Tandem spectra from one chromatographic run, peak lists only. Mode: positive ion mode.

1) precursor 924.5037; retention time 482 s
dominant | 922.009
major | 599.234 / 924.498
minor | 263.949 / 271.226 / 274.974 / 279.078 / 325.276 / 348.996 / 376.995 / 428.275 / 447.047 / 477.279 / 510.986 / 580.074 / 581.229 / 594.866 / 600.233 / 687.340 / 738.781 / 748.497 / 807.431 / 837.872 / 919.102 / 922.154 / 922.528
trace | 138.904 / 559.833

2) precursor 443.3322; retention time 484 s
dominant | 443.334
minor | 84.935 / 115.032 / 123.122 / 134.998 / 139.113 / 140.922 / 171.079 / 174.106 / 193.194 / 196.171 / 205.096 / 206.174 / 209.113 / 209.136 / 233.186 / 279.130 / 279.978 / 298.156 / 311.244 / 348.026 / 384.220 / 399.233 / 400.227
trace | 159.091 / 264.966 / 406.435 / 425.321

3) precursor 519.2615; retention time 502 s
dominant | 519.262
minor | 363.173 / 422.234 / 517.333
trace | 51.961 / 151.935 / 154.042 / 187.041 / 220.138 / 307.108 / 307.132 / 327.252 / 333.383 / 345.310 / 348.138 / 364.180 / 378.335 / 404.200 / 405.326 / 406.220 / 427.419 / 459.702 / 465.281 / 469.381 / 471.269 / 475.205 / 488.804 / 517.382

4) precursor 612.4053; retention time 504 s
dominant | 612.398
minor | 133.092 / 157.099 / 175.134 / 215.145 / 242.266 / 273.197 / 279.224 / 284.925 / 323.268 / 391.265 / 447.289 / 609.341
trace | 89.060 / 168.009 / 248.977 / 269.255 / 281.970 / 313.140 / 313.197 / 338.270 / 351.294 / 398.160 / 439.299 / 455.228 / 534.370 / 563.371 / 576.978

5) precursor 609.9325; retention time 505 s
dominant | 244.164 / 291.219 / 353.263 / 369.304 / 497.279
major | 120.079 / 132.101 / 157.101 / 175.140 / 206.142 / 215.143 / 217.148 / 224.164 / 233.176 / 242.883 / 273.183 / 303.209 / 312.269 / 314.197 / 389.254 / 397.312 / 419.254 / 464.315 / 532.327 / 545.363 / 555.311 / 607.188 / 607.350

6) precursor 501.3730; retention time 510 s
dominant | 501.378
minor | 95.086 / 119.082
trace | 111.040 / 123.078 / 125.131 / 141.052 / 142.085 / 147.119 / 152.067 / 156.079 / 164.987 / 165.049 / 179.072 / 183.055 / 193.054 / 195.103 / 197.073 / 201.158 / 211.090 / 267.149 / 269.151 / 283.264 / 286.283 / 465.342 / 498.379 / 499.278 / 499.365

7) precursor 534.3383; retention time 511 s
dominant | 534.336
minor | 366.149 / 422.214
trace | 119.084 / 143.068 / 173.081 / 186.109 / 192.096 / 222.110 / 229.123 / 233.149 / 247.152 / 298.176 / 308.113 / 327.741 / 336.697 / 363.172 / 407.333 / 407.714 / 422.362 / 423.223 / 433.196 / 453.339 / 476.301 / 476.396 / 477.112 / 509.503 / 527.359

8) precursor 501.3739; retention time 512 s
dominant | 501.376
minor | 130.850 / 167.067 / 184.775 / 195.064 / 221.044 / 241.065 / 311.163 / 319.107 / 337.197 / 443.183 / 445.227 / 465.362 / 498.277 / 499.390
trace | 122.011 / 211.060 / 245.060 / 251.206 / 295.221 / 340.003 / 345.180 / 345.952 / 353.264 / 457.276 / 466.353 / 481.364 / 499.173

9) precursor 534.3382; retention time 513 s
dominant | 534.340
major | 422.213
minor | 76.001 / 137.134 / 148.078 / 193.247 / 200.912 / 203.099 / 206.028 / 253.172 / 296.236 / 333.067 / 339.219 / 353.269 / 366.150 / 392.056 / 423.222 / 478.275
trace | 222.111 / 223.079 / 230.156 / 282.210 / 311.160 / 341.019 / 360.874 / 480.257 / 526.035 / 526.929

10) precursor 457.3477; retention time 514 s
dominant | 457.349
minor | 154.111
trace | 101.134 / 131.052 / 158.115 / 184.885 / 220.002 / 275.162 / 278.081 / 278.894 / 293.100 / 295.219 / 333.190 / 352.322 / 359.045 / 370.346 / 388.157 / 427.718 / 443.367 / 443.781 / 455.237 / 455.835

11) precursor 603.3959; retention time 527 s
dominant | 603.394
major | 409.267 / 522.405 / 543.373
minor | 144.073 / 166.092 / 168.158 / 221.156 / 223.147 / 234.109 / 257.190 / 259.142 / 279.201 / 325.209 / 330.179 / 335.156 / 361.204 / 373.221 / 387.264 / 389.204 / 407.220 / 431.218 / 431.298 / 465.325 / 491.282 / 521.386 / 544.375 / 600.384

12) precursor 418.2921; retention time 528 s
dominant | 418.290
minor | 306.166
trace | 97.065 / 100.069 / 125.100 / 127.077 / 129.016 / 153.051 / 166.980 / 173.076 / 174.126 / 178.086 / 199.874 / 209.138 / 248.303 / 266.077 / 271.976 / 284.295 / 299.262 / 301.123 / 302.109 / 307.165 / 307.206 / 314.278 / 355.295 / 357.025 / 415.185 / 416.268

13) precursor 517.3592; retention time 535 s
dominant | 517.357
major | 515.385
minor | 114.093 / 167.077 / 182.996 / 199.063 / 213.078 / 219.021 / 242.756 / 248.087 / 257.072 / 269.102 / 276.159 / 279.153 / 288.112 / 288.173 / 303.165 / 304.168 / 310.158 / 321.151 / 321.179 / 323.014 / 405.245 / 406.248 / 434.301 / 456.316 / 479.321 / 490.355

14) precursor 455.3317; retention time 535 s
dominant | 455.332
minor | 124.037 / 132.092 / 139.176 / 180.071 / 181.051 / 184.895 / 197.060 / 199.133 / 251.225 / 257.142 / 280.134 / 323.189 / 411.246 / 414.307 / 453.323
trace | 111.046 / 195.061 / 241.176 / 285.030 / 307.823 / 317.231 / 317.305 / 354.969 / 399.300 / 403.231 / 436.350 / 440.204

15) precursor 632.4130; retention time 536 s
dominant | 632.411
minor | 301.209 / 460.268 / 520.289 / 572.389 / 573.392
trace | 50.896 / 115.091 / 161.068 / 213.072 / 217.122 / 227.199 / 239.146 / 251.091 / 269.105 / 272.107 / 302.217 / 311.114 / 402.261 / 408.155 / 461.269 / 463.249 / 500.582 / 516.450 / 519.939 / 523.255 / 576.383 / 629.413

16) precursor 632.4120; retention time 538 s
dominant | 632.412
minor | 460.264 / 520.286 / 521.291 / 572.391 / 573.397 / 629.410
trace | 97.063 / 119.097 / 132.101 / 169.160 / 207.094 / 227.127 / 251.093 / 269.099 / 290.135 / 334.225 / 348.139 / 406.202 / 449.246 / 458.272 / 460.309 / 475.333 / 518.284 / 546.999 / 575.349 / 576.391 / 630.414

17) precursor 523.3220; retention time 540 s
dominant | 523.323
minor | 101.056 / 132.085 / 150.090 / 166.131 / 184.127 / 192.143 / 195.181 / 202.106 / 206.891 / 209.115 / 212.849 / 218.116 / 220.094 / 237.140 / 252.137 / 262.059 / 264.120 / 279.127 / 322.204 / 364.778 / 391.262 / 411.199 / 411.250 / 455.097 / 465.229 / 465.241 / 521.305

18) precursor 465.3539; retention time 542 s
dominant | 465.354
minor | 149.095 / 232.133
trace | 95.086 / 121.101 / 132.085 / 133.098 / 138.993 / 163.068 / 163.115 / 173.092 / 189.110 / 191.106 / 199.195 / 210.132 / 243.047 / 250.139 / 250.829 / 260.937 / 265.203 / 270.206 / 271.108 / 289.109 / 296.151 / 342.655 / 348.245 / 353.230 / 354.266

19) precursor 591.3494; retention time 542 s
dominant | 591.350
major | 235.134 / 263.130 / 532.322
minor | 142.071 / 176.118 / 185.156 / 189.120 / 194.138 / 231.099 / 234.974 / 253.142 / 270.196 / 281.139 / 283.138 / 288.183 / 295.187 / 304.154 / 322.162 / 371.151 / 380.193 / 419.215 / 425.760 / 433.341 / 505.227 / 531.325 / 553.412 / 589.390

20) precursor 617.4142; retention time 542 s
dominant | 617.411
major | 477.319
minor | 99.042 / 107.095 / 212.139 / 237.146 / 238.068 / 253.230 / 269.096 / 297.138 / 306.260 / 311.178 / 331.142 / 334.117 / 342.192 / 417.267 / 439.333 / 442.297 / 445.290 / 446.243 / 487.271 / 502.965 / 505.293 / 528.296 / 535.385 / 535.424 / 557.386 / 615.265

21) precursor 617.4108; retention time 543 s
dominant | 617.414
minor | 140.066 / 148.078 / 153.101 / 194.055 / 210.971 / 237.081 / 251.133 / 264.327 / 266.146 / 267.139 / 272.144 / 293.169 / 297.144 / 319.114 / 321.213 / 334.127 / 338.199 / 341.155 / 417.278 / 425.280 / 446.260 / 477.313 / 505.283 / 535.425 / 558.493 / 615.358 / 615.579

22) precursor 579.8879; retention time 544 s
dominant | 409.274
major | 87.043 / 117.090 / 121.099 / 138.060 / 175.138 / 185.885 / 224.144 / 242.852 / 251.175 / 268.161 / 277.214 / 290.175 / 318.192 / 325.209 / 325.241 / 327.270 / 335.191 / 378.030 / 381.275 / 387.191 / 427.378 / 449.272 / 521.392 / 576.388 / 578.362
minor | 102.094 / 203.131

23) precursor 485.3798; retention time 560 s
dominant | 485.381
minor | 135.003
trace | 109.035 / 163.098 / 180.097 / 183.141 / 184.892 / 187.076 / 202.007 / 211.202 / 213.014 / 227.025 / 243.143 / 246.253 / 275.106 / 294.982 / 303.133 / 317.050 / 332.283 / 354.846 / 373.847 / 395.302 / 396.299 / 409.723 / 482.267 / 483.385 / 483.510

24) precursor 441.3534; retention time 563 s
dominant | 441.352
minor | 95.089 / 135.113 / 173.134 / 193.155 / 211.095
trace | 87.038 / 98.984 / 123.115 / 168.135 / 242.226 / 259.081 / 283.725 / 301.115 / 310.977 / 328.187 / 343.115 / 393.872 / 395.424 / 439.415

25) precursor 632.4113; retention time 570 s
dominant | 632.408
minor | 211.095 / 290.137 / 293.168 / 308.146 / 460.263 / 572.388 / 573.394 / 630.399
trace | 87.044 / 108.082 / 169.046 / 207.133 / 251.094 / 262.142 / 266.139 / 269.108 / 280.150 / 308.189 / 309.164 / 364.208 / 456.323 / 461.269 / 465.237 / 516.314 / 521.286 / 572.484 / 574.401

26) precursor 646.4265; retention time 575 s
dominant | 646.425
minor | 137.068 / 234.149 / 280.156 / 586.410
trace | 109.100 / 153.091 / 168.112 / 173.102 / 181.120 / 193.083 / 201.036 / 207.136 / 223.095 / 241.105 / 262.146 / 278.135 / 282.164 / 283.118 / 302.127 / 337.102 / 407.308 / 474.279 / 476.291 / 538.324 / 589.367 / 590.387 / 644.415

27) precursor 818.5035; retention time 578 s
dominant | 818.500
minor | 147.018 / 180.143 / 286.145 / 321.172 / 330.167 / 331.176 / 332.186 / 335.148 / 344.769 / 383.787 / 468.149 / 475.234 / 486.279 / 501.258 / 574.384 / 646.420 / 666.173 / 685.442 / 689.519 / 735.073 / 735.520 / 742.502 / 757.487 / 758.491 / 762.462 / 814.527 / 815.545

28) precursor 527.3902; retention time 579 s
dominant | 527.391
minor | 123.078 / 141.089 / 165.057 / 184.891 / 191.848 / 205.139 / 207.022 / 208.923 / 222.106 / 255.284 / 274.022 / 274.160 / 283.267 / 284.809 / 296.158 / 376.319 / 399.268 / 415.335 / 421.031 / 438.196 / 484.352 / 509.305 / 517.652 / 525.365 / 525.835
trace | 183.060 / 301.174

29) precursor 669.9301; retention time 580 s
dominant | 669.929
major | 203.125
minor | 87.042 / 117.088 / 132.102 / 157.129 / 200.120 / 219.127 / 230.145 / 252.115 / 254.141 / 273.194 / 280.152 / 291.218 / 295.129 / 298.156 / 319.210 / 340.175 / 345.749 / 366.294 / 415.230 / 477.325 / 484.724 / 533.333 / 568.433 / 610.407 / 666.937 / 667.425

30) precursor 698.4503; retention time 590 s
dominant | 698.451
minor | 186.121 / 200.120 / 203.128 / 204.127 / 229.140 / 413.261 / 445.278 / 523.471 / 554.527 / 658.805 / 695.969 / 696.472
trace | 87.048 / 177.114 / 257.239 / 261.169 / 287.185 / 287.686 / 343.381 / 345.229 / 452.003 / 458.267 / 475.287 / 675.219 / 675.942 / 694.467 / 695.494

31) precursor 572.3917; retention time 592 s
dominant | 572.393
minor | 115.084 / 202.120 / 220.128 / 248.128 / 249.132 / 266.138 / 400.247 / 413.263 / 460.270 / 461.267 / 512.371 / 513.373
trace | 92.021 / 116.090 / 119.054 / 121.064 / 139.038 / 288.123 / 292.162 / 324.106 / 333.891 / 393.215 / 397.230 / 462.277 / 527.378 / 531.421 / 569.432

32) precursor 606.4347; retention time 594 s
dominant | 276.157
major | 322.164 / 336.180 / 337.179 / 434.291 / 606.433
minor | 109.100 / 117.094 / 152.104 / 172.107 / 196.148 / 208.197 / 212.136 / 217.119 / 219.137 / 235.131 / 248.127 / 258.152 / 273.207 / 277.161 / 304.157 / 318.177 / 354.184 / 430.272 / 435.297 / 492.286 / 549.397 / 604.413

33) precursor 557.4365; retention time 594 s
dominant | 557.438
minor | 87.041 / 101.026 / 103.137 / 125.022 / 133.026 / 149.023 / 166.105 / 166.132 / 177.117 / 179.071 / 189.118 / 222.202 / 223.127 / 225.130 / 243.848 / 252.118 / 303.161 / 317.182 / 355.273 / 468.236 / 469.316 / 476.527 / 498.352 / 499.369 / 518.726 / 555.415 / 555.869

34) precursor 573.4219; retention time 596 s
dominant | 573.424
minor | 149.056 / 177.090 / 247.101 / 248.089 / 331.237 / 359.229 / 377.242 / 460.265 / 461.301 / 462.304
trace | 50.058 / 107.087 / 167.075 / 202.121 / 217.105 / 220.100 / 241.071 / 249.151 / 250.159 / 332.214 / 332.240 / 409.217 / 427.301 / 443.313 / 462.272 / 462.733 / 570.436

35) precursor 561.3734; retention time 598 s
dominant | 561.375
major | 237.114 / 559.385
minor | 132.985 / 135.000 / 146.910 / 150.096 / 173.933 / 194.046 / 209.130 / 214.121 / 219.139 / 235.113 / 238.128 / 254.148 / 278.140 / 282.281 / 283.254 / 305.158 / 316.969 / 417.340 / 449.253 / 457.274 / 500.324 / 507.352 / 515.315 / 559.461 / 559.520

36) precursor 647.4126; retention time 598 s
dominant | 647.413
major | 137.069 / 281.137
minor | 121.102 / 149.033 / 157.128 / 194.120 / 214.124 / 234.140 / 278.131 / 282.142 / 313.201 / 344.770 / 361.188 / 426.225 / 475.263 / 486.350 / 492.334 / 535.334 / 538.322 / 587.384 / 588.389 / 589.678 / 627.589 / 631.509 / 643.788 / 645.431 / 645.493

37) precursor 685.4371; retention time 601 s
dominant | 685.437
minor | 86.097 / 197.113 / 202.016 / 204.084 / 233.180 / 283.116 / 313.099 / 363.267 / 381.273 / 409.266 / 410.348 / 423.286 / 452.785 / 477.322 / 477.413 / 478.328 / 514.299 / 533.333 / 551.315 / 563.362 / 577.463 / 578.449 / 586.387 / 658.326 / 682.419 / 682.970 / 683.448

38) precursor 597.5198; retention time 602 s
dominant | 283.260
major | 66.999 / 115.088 / 125.042 / 137.064 / 142.088 / 149.057 / 175.033 / 176.063 / 178.899 / 184.889 / 225.124 / 241.788 / 302.698 / 371.327 / 421.250 / 430.974 / 546.216 / 595.385 / 595.443
minor | 177.114 / 261.179 / 323.267 / 327.220 / 336.323 / 340.350 / 341.042 / 441.215

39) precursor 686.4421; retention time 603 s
dominant | 686.432
minor | 105.078 / 115.075 / 117.092 / 164.009 / 181.960 / 197.077 / 198.198 / 206.132 / 223.092 / 235.118 / 253.126 / 257.166 / 304.170 / 305.235 / 354.207 / 392.282 / 395.284 / 447.303 / 477.315 / 496.366 / 513.578 / 523.464 / 549.482 / 578.454 / 667.529 / 683.450 / 683.936

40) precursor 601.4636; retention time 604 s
dominant | 601.467
minor | 115.021 / 147.110 / 149.064 / 177.064 / 182.123 / 187.092 / 190.134 / 192.107 / 208.131 / 209.115 / 215.074 / 217.116 / 233.152 / 267.077 / 268.193 / 272.186 / 305.258 / 342.289 / 350.750 / 407.357 / 415.222 / 421.259 / 472.542 / 584.553 / 598.501 / 599.469 / 599.528

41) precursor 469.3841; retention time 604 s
dominant | 469.382
trace | 107.967 / 162.900 / 175.043 / 177.207 / 181.003 / 184.886 / 185.893 / 189.118 / 223.076 / 263.112 / 263.264 / 269.082 / 270.961 / 284.812 / 309.364 / 310.203 / 377.346 / 395.219 / 403.023 / 425.325 / 426.917 / 427.303 / 428.303 / 467.367 / 467.453 / 467.487 / 467.827

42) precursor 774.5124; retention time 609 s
dominant | 774.512
minor | 334.168 / 772.494
trace | 115.075 / 195.004 / 247.087 / 260.170 / 261.164 / 288.158 / 295.117 / 297.140 / 331.180 / 332.144 / 335.169 / 347.386 / 351.173 / 389.248 / 572.409 / 602.360 / 602.405 / 662.367 / 679.483 / 712.472 / 714.490 / 715.495 / 717.480 / 719.465 / 771.514

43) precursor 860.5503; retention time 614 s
dominant | 860.546
minor | 190.901 / 193.106 / 242.282 / 259.161 / 281.103 / 390.248 / 393.179 / 446.718 / 473.234 / 527.303 / 528.304 / 563.221 / 575.400 / 581.242 / 637.284 / 775.016 / 800.526 / 856.571 / 858.531
trace | 117.090 / 178.124 / 361.176 / 450.326 / 471.234 / 604.542 / 693.447 / 856.315

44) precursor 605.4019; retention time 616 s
dominant | 605.403
major | 225.075 / 322.157
minor | 120.992 / 143.039 / 150.117 / 207.064 / 207.143 / 208.065 / 216.098 / 226.077 / 231.144 / 277.163 / 297.208 / 308.152 / 323.163 / 335.286 / 360.203 / 371.223 / 407.221 / 433.251 / 463.306 / 494.277 / 495.272 / 551.327 / 602.448 / 603.414 / 603.423

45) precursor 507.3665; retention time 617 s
dominant | 507.366
minor | 123.121 / 153.175 / 168.043 / 242.844 / 311.302 / 324.014 / 393.227 / 394.218 / 395.239 / 396.245 / 415.095 / 451.316 / 504.376
trace | 137.132 / 176.071 / 281.228 / 283.178 / 313.192 / 313.276 / 317.920 / 336.801 / 344.765 / 381.320 / 441.304 / 504.294 / 504.327 / 505.274

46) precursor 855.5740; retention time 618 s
dominant | 855.572
major | 688.475
minor | 132.097 / 200.123 / 231.916 / 335.231 / 336.798 / 341.209 / 391.298 / 397.216 / 402.251 / 421.259 / 422.246 / 423.251 / 451.257 / 478.336 / 545.051 / 592.552 / 657.466 / 674.447 / 686.465 / 691.430 / 731.485 / 748.416 / 851.544 / 852.547 / 853.542 / 853.587

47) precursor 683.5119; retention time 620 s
dominant | 308.149
major | 244.133 / 290.136 / 519.363 / 520.369 / 626.440
minor | 105.052 / 109.028 / 190.900 / 225.223 / 246.117 / 247.163 / 261.893 / 266.141 / 306.132 / 326.163 / 346.207 / 364.211 / 427.700 / 512.354 / 521.384 / 554.412 / 576.342 / 627.442 / 628.451 / 628.523 / 663.447 / 681.429

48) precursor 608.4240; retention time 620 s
dominant | 605.402 / 606.405
major | 225.075 / 545.382 / 546.381 / 608.428
minor | 97.035 / 161.065 / 168.169 / 179.072 / 208.070 / 209.081 / 215.066 / 227.090 / 256.924 / 274.175 / 321.128 / 328.333 / 407.957 / 424.823 / 433.260 / 435.277 / 493.276 / 495.301 / 547.408 / 548.404 / 565.540 / 606.474

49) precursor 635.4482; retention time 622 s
dominant | 633.434 / 635.450
major | 521.305
minor | 154.091 / 311.273 / 363.277 / 364.179 / 411.200 / 503.295 / 521.392 / 523.329 / 523.423
trace | 157.082 / 176.063 / 223.956 / 267.091 / 298.970 / 350.237 / 389.106 / 409.183 / 410.185 / 413.802 / 425.494 / 459.297 / 505.320 / 522.318 / 522.387 / 524.331

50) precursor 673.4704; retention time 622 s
dominant | 157.121 / 603.439
major | 168.066 / 175.128 / 176.139 / 177.122 / 206.134 / 219.175 / 228.093 / 234.195 / 293.203 / 301.188 / 324.800 / 329.352 / 344.763 / 431.944 / 469.308 / 498.343 / 552.454 / 602.431 / 610.468 / 611.476 / 670.408 / 670.455 / 670.931 / 671.398 / 671.579 / 673.469

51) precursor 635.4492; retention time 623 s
dominant | 635.447
major | 633.433
minor | 521.313 / 523.330 / 524.317 / 633.530
trace | 91.897 / 140.962 / 201.000 / 277.138 / 304.333 / 346.234 / 396.197 / 409.177 / 411.195 / 418.377 / 419.231 / 420.241 / 422.980 / 454.310 / 468.512 / 488.418 / 498.277 / 504.366 / 523.400 / 540.349 / 554.690 / 589.409

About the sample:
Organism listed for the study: Homo sapiens
Mass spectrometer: maXis
Preparation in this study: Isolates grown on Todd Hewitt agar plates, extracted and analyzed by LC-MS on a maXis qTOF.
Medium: Todd Hewitt agar
Material: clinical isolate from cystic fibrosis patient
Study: CF Strains Todd Hewitt Agar
Accession: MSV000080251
